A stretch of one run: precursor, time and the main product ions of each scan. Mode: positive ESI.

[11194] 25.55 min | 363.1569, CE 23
105.939:17 188.785:18 233.055:21 363.156:100

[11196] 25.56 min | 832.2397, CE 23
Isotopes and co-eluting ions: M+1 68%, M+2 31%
221.085:12 228.961:12 281.050:14 299.063:22 355.069:100 415.037:20 429.090:18 527.538:10 535.349:9 805.902:9

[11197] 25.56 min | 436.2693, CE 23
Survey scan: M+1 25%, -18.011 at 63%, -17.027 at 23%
67.086:62 77.985:73 97.953:52 152.121:51 156.956:56 202.089:100 335.322:52

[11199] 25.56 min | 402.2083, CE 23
69.008:52 93.876:47 172.160:49 202.089:100 228.962:79 243.257:51

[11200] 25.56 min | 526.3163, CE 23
240.011:82 295.802:84 482.909:100 486.308:87 491.659:75

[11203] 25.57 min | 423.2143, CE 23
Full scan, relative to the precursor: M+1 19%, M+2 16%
70.954:6 74.020:6 77.019:6 100.114:6 106.140:6 166.946:6 228.962:11 237.875:6 298.360:6 423.214:100

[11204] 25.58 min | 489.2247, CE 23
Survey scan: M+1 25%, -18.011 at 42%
72.917:5 100.925:5 228.970:10 263.167:5 349.323:5 443.749:6 489.226:100

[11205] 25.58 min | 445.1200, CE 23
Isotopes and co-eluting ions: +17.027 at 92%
74.083:44 88.978:57 105.034:46 117.039:46 167.055:54 202.089:100 228.965:48 241.152:44 359.030:49 376.060:54

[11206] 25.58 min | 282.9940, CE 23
85.992:78 88.979:83 134.102:94 228.966:100 238.211:98

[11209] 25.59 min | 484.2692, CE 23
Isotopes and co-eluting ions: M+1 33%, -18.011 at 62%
51.897:26 85.986:23 221.104:31 264.062:22 446.152:25 471.118:24 484.276:100

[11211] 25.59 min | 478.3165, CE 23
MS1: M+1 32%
88.978:62 99.990:52 151.811:53 180.059:49 202.066:71 202.089:100 228.962:81 237.019:56 302.020:56 317.145:59

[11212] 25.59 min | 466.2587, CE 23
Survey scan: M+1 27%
66.029:98 89.930:96 271.699:100 432.868:90

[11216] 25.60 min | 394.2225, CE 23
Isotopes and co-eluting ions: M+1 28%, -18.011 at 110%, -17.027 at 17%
51.953:85 66.572:92 92.469:95 110.021:78 127.589:100 145.047:86 179.282:87 200.520:84 350.505:85

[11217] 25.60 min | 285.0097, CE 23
142.160:53 202.089:100 209.761:56 209.773:61 220.016:51 228.960:62 228.973:63

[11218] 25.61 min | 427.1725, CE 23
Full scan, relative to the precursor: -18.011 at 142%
77.014:18 91.862:19 133.967:18 178.836:17 202.089:29 221.850:18 410.055:17 427.174:100

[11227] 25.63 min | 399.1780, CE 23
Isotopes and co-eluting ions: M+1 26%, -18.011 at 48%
56.239:2 65.052:2 79.468:2 91.644:2 93.068:2 153.338:2 281.439:2 399.178:100

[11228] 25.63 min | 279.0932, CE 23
60.936:4 66.086:4 120.076:4 279.093:100

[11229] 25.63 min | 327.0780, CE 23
134.118:20 228.965:34 283.706:20 296.735:19 327.078:100

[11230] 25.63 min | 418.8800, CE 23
79.928:55 136.095:53 139.997:60 162.975:62 202.066:100 252.752:64 262.051:55 267.703:61 332.295:63

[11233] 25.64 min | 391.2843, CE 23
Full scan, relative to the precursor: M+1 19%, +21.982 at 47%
56.904:54 88.978:58 103.978:52 188.837:52 202.066:98 228.966:100 330.927:50

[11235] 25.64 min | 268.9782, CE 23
50.937:66 120.837:74 130.173:75 155.090:63 167.018:69 228.959:82 228.971:100

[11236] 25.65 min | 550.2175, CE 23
84.058:100 266.766:91 303.728:88 343.888:92 450.164:93 452.510:98

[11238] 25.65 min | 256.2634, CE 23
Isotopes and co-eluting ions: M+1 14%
59.944:1 256.263:100

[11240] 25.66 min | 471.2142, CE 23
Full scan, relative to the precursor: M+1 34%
51.904:16 84.032:15 137.860:16 211.259:19 471.215:100

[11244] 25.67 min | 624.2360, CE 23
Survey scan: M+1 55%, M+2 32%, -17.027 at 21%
70.913:14 85.968:17 184.898:16 202.077:100 203.082:22 228.964:23 358.170:17 585.292:17

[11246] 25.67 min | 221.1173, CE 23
50.008:4 90.977:16 170.155:4 202.078:20 221.117:100

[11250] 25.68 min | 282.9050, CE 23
53.969:16 69.969:17 86.105:17 202.077:100 203.082:19 228.960:21 228.972:23 232.930:18

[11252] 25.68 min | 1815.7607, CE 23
322.637:80 436.859:80 579.008:90 700.209:88 764.274:86 1353.806:96 1354.013:95 1454.429:100

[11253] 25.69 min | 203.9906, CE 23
49.998:16 73.982:13 90.059:18 202.077:77 203.991:100

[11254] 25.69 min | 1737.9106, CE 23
151.794:21 186.472:22 202.078:100 228.961:21 295.682:21 296.662:20 328.814:22 339.982:20 624.659:22 1187.408:19

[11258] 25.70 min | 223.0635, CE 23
51.913:15 72.961:16 117.928:15 132.080:17 194.194:17 202.078:100 223.064:91

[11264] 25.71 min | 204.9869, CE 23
88.978:16 101.106:12 109.140:14 120.015:11 204.987:100

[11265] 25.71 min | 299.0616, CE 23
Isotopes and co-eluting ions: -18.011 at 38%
57.047:59 63.075:70 72.101:66 84.985:65 159.943:60 161.987:55 225.127:100 228.967:94 229.140:60 287.148:56

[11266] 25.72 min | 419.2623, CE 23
51.026:81 86.875:90 88.978:88 124.887:98 139.907:83 228.960:99 236.233:77 398.026:100

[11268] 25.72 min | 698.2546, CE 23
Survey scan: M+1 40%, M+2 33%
86.017:51 128.840:46 146.950:54 162.051:55 191.196:47 228.971:100 244.792:51 276.767:52 401.941:52 518.264:51

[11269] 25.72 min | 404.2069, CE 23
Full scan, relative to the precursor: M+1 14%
164.102:40 202.066:78 208.832:41 228.967:100

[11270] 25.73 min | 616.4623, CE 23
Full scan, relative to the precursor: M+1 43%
101.050:44 107.026:44 136.966:50 228.962:100 391.477:46 479.072:48 530.943:54

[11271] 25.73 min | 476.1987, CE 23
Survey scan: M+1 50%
63.047:84 70.047:86 85.088:93 165.945:85 209.263:100 228.964:100 406.173:77

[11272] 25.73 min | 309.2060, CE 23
83.948:74 108.024:79 148.114:75 228.968:100

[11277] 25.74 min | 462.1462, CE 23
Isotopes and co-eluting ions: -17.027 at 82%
53.033:26 70.066:28 202.066:56 228.966:100 292.024:28 440.200:30

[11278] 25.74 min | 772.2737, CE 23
159.944:90 399.897:85 540.425:78 706.676:100

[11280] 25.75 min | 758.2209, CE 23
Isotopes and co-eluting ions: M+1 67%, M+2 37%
149.045:15 221.085:23 281.051:38 299.062:100 341.018:18 355.070:51 359.028:42 415.037:52 429.088:82 503.107:65

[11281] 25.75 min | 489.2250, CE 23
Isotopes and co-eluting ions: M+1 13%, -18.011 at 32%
202.089:7 205.810:5 228.966:8 267.298:5 275.819:5 328.120:5 396.350:5 400.984:6 461.426:5 489.225:100

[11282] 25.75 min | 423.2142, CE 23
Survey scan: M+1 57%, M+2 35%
53.902:7 78.029:6 92.024:6 159.160:6 228.966:7 242.916:7 255.730:6 339.834:6 365.655:6 423.214:100

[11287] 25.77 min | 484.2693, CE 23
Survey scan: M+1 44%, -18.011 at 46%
88.978:48 117.969:32 132.999:38 202.066:66 270.697:32 271.971:32 421.838:36 484.275:100

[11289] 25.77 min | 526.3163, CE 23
127.149:19 136.998:19 170.812:19 228.962:100 264.738:20 459.924:19

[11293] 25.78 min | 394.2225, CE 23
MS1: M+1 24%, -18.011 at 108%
88.978:19 182.943:17 188.946:19 228.960:100 228.976:38 323.716:18 324.060:17

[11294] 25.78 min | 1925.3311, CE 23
168.606:23 202.089:27 228.965:100 254.923:18 287.593:17 339.759:18 571.897:19 841.761:17 1083.558:19 1629.075:25

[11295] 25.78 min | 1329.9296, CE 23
159.827:56 202.089:100 361.376:58 389.112:54 403.838:54 443.051:54 610.501:57 631.425:53 690.915:62 708.087:56

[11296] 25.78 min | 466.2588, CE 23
56.630:88 57.068:80 59.466:85 60.337:83 63.549:83 69.742:88 121.458:84 137.421:94 199.942:100 238.491:81

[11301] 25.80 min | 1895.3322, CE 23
158.521:86 222.498:77 256.371:74 310.811:76 330.864:88 334.410:100 875.731:90 1124.756:92

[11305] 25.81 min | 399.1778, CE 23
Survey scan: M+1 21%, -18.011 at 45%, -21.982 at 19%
57.046:2 132.126:2 176.185:2 180.921:2 228.965:4 260.093:2 399.178:100

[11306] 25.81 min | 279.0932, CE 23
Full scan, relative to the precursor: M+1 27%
77.010:4 110.877:4 202.089:9 216.967:4 246.064:4 279.093:100

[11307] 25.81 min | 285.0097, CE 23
69.038:54 117.113:52 145.057:54 203.068:49 228.964:100 259.807:60

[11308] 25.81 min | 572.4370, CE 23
67.602:81 100.654:78 186.503:78 242.187:100 247.861:97 270.475:76 347.640:82

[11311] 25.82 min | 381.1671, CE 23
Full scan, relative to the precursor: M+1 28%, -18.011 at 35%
52.411:6 52.777:6 61.097:6 72.304:6 90.323:6 93.436:6 106.732:6 147.327:6 228.964:11 381.167:100

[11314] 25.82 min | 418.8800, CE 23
75.896:56 85.085:52 112.123:58 176.042:48 199.248:51 202.066:100 228.964:66 270.290:49 289.083:49 380.766:54

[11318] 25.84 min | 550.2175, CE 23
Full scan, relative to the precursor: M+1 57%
135.990:88 219.056:100 228.966:98 329.041:79

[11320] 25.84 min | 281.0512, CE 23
81.989:29 106.114:30 138.955:30 199.087:32 202.089:56 281.051:100

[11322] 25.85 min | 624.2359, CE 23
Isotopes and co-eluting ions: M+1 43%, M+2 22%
202.089:100 286.326:61 405.246:57 483.931:58 560.701:59 599.961:64

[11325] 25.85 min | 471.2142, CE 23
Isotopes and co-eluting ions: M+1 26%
160.151:13 173.186:14 195.900:16 238.765:14 278.863:16 312.305:16 471.214:100

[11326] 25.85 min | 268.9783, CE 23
60.231:64 65.594:56 71.365:46 73.675:47 84.038:52 202.089:100 202.575:51 206.649:59

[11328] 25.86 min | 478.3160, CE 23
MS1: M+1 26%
58.039:77 60.922:100 219.042:80 279.949:82 300.259:86 397.222:83

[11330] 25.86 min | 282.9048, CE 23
60.088:43 81.016:40 97.875:34 108.854:42 118.157:42 130.901:39 136.126:38 160.177:38 228.966:100

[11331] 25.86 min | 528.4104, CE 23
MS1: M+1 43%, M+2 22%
68.945:60 121.883:61 139.158:70 154.967:68 228.963:100 321.959:72 440.022:58

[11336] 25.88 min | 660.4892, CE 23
77.095:46 85.877:48 157.846:46 202.089:100 228.962:70 609.779:48

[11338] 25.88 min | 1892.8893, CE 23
185.728:82 191.129:100 228.965:93 301.092:74 384.264:82 478.222:76 619.761:80 799.129:82 1284.474:94 1614.238:80

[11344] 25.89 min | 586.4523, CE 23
67.396:91 77.854:81 104.832:98 107.939:83 130.192:79 132.623:94 136.768:76 221.430:100 228.968:91 374.920:85

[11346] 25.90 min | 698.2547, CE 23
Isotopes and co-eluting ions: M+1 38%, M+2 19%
88.978:75 108.868:65 127.920:71 239.096:95 295.103:100 312.194:74 642.193:80

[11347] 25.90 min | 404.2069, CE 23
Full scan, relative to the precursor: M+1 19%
65.063:92 88.978:98 117.995:90 184.954:90 238.003:92 372.990:98 385.207:100

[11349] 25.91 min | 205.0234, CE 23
88.978:13 105.049:9 205.023:100

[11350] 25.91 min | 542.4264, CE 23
88.979:96 139.057:75 183.043:100 386.365:75 446.136:82

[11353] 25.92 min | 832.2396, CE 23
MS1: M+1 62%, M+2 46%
107.967:11 221.085:13 239.095:19 281.052:22 295.103:11 299.063:20 355.070:100 415.036:21 429.088:18 796.385:11

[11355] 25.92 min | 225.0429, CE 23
176.898:20 200.251:26 202.066:41 225.044:100

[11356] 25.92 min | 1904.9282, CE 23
180.305:21 202.078:100 296.089:20 326.164:24 728.950:27 1188.108:28 1563.461:23

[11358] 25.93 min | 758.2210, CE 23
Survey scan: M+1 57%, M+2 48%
202.077:35 225.043:15 239.095:26 281.051:36 299.062:100 355.070:51 359.028:44 415.037:54 429.089:57 503.108:51

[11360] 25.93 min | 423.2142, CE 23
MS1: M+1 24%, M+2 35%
202.078:38 228.969:19 235.884:5 378.257:6 423.214:100

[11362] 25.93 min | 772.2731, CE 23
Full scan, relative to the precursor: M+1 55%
90.863:15 124.937:16 202.078:100 228.960:15 228.972:19 235.926:16 258.192:16 291.053:17 389.084:15 460.783:13

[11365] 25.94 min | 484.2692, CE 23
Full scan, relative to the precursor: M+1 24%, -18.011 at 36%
58.952:19 113.068:20 151.925:19 202.078:100 359.076:22 370.761:20 484.275:58

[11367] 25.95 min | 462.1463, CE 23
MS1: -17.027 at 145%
69.336:15 85.301:19 106.670:15 114.832:16 117.773:16 118.400:15 202.078:100 228.960:82 327.631:15 405.316:18

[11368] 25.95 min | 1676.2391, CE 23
202.078:100 257.949:17 260.508:16 266.066:19 735.138:17

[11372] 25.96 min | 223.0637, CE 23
58.958:17 64.995:17 202.078:94 207.034:19 223.064:100

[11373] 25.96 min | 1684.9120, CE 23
159.377:19 202.078:100 228.961:41 228.975:23 420.930:20 747.203:24 812.298:25 1005.804:21 1007.410:20

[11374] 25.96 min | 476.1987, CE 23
52.792:20 65.114:16 81.628:15 81.890:15 96.269:15 119.954:16 135.763:16 202.078:100

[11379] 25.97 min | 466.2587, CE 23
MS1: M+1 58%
65.887:56 228.967:100 266.150:55 294.942:52

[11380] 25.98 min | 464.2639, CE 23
50.309:86 53.651:77 89.875:92 95.085:82 101.844:83 148.516:99 223.708:82 228.960:100

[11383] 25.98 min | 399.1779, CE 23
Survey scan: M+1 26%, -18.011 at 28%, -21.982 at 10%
132.122:2 228.970:2 270.950:2 399.178:100

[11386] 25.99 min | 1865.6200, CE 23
209.540:85 228.966:87 276.900:90 444.365:78 549.087:94 737.634:83 1681.584:100 1836.069:91

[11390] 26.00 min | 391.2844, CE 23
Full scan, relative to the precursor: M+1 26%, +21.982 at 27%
52.857:86 66.636:100 67.250:92 67.776:96 68.737:90 80.491:96 87.158:98 154.553:95 181.245:91 255.591:99

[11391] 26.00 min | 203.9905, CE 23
88.896:13 88.979:13 104.046:12 203.991:100

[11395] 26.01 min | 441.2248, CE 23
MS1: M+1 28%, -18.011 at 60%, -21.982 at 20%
56.931:4 75.970:3 77.900:3 131.095:4 245.177:3 441.224:100

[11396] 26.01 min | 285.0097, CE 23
74.928:41 82.992:42 88.990:44 172.871:40 202.089:86 228.962:100 282.064:51

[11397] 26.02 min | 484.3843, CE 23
77.104:18 111.875:15 228.970:100 234.281:16 312.892:22 337.279:20 453.526:19

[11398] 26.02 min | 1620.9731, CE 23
155.237:64 222.576:74 228.965:100 230.404:95 272.263:72 305.922:74 340.946:66 593.183:68 896.634:70 1550.439:84

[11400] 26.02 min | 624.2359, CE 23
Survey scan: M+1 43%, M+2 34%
100.866:51 121.094:42 202.089:100 291.121:45 343.304:54 407.324:52 578.107:54

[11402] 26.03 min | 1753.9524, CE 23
182.763:50 202.089:100 223.405:54 228.961:98 301.616:62 338.063:49 1068.220:53 1113.894:54 1244.981:61 1309.124:55

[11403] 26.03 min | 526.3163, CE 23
79.026:58 153.165:73 228.969:100 257.070:65 277.907:71

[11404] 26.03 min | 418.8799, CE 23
143.943:54 155.945:48 202.089:100 397.465:50

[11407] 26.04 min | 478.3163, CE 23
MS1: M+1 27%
168.974:73 228.961:100 269.738:86 363.097:90 431.138:89

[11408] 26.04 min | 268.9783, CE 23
50.037:47 64.010:46 91.926:45 106.009:47 132.145:51 186.030:48 194.816:45 228.965:100

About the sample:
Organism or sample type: Homo sapiens
Instrument: Thermo Orbitrap Exploris 240
This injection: strain: HFF-hTERT fibroblasts; time: 24 hours post infection; material: cultured fibroblast cells; treatment: mock infection; infection status: Uninfected; chromatography: Reversed phase; Phenomenex Kinetex C18 (100 x 2.1mm,2.6um)
Data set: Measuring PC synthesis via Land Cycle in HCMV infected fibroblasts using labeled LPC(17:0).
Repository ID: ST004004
